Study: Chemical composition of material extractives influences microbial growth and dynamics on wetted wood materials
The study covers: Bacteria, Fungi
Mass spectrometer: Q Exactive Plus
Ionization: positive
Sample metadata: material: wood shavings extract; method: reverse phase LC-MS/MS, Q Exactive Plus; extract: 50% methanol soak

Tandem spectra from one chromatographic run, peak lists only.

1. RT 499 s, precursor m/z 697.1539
245.0442 100
246.0477 6
257.0446 5
285.0395 6
365.0660 10
389.0651 4
393.0599 41
394.0636 4
405.0587 4
407.0755 9

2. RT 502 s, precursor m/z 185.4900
125.0595 22
153.0544 100
154.0621 21
170.0571 30
171.0607 3

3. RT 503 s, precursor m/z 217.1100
69.0698 10
83.0490 17
111.0438 42
154.0622 21
155.0699 100
173.0806 89
199.0961 5
200.0502 14
202.0296 22
217.1064 88

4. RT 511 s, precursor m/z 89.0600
61.0284 43
70.0650 63
72.0442 100

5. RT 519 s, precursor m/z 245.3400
53.7679 46
53.9847 39
75.6455 52
80.3879 48
82.5414 61
113.5807 62
170.4913 85
227.4327 100

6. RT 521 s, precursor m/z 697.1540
107.0491 14
139.0387 68
140.0421 17
149.0597 20
245.0443 100
249.1116 31
287.0541 15
351.0497 14
365.0657 9
393.0595 77

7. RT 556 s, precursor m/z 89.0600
61.0285 18
70.0649 99
72.0442 100
72.0808 21
89.0597 28

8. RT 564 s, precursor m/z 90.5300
50.7687 40
65.8197 51
78.6411 61
85.6720 62
86.4445 62
88.5749 100

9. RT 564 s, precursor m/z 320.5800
123.0436 32
124.0471 24
167.0694 39
168.0733 59
211.0750 100
239.0698 45
243.1013 37
271.0964 62
272.1028 21
303.1228 37

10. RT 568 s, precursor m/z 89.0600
61.0283 39
70.0650 81
72.0442 100

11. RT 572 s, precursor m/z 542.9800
225.1349 68
230.1446 75
348.1916 81
359.9260 74
401.0711 77
405.1708 77
425.5065 100
429.7895 96
505.1927 83
537.4757 83

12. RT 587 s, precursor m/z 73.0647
59.8523 13
73.0646 100
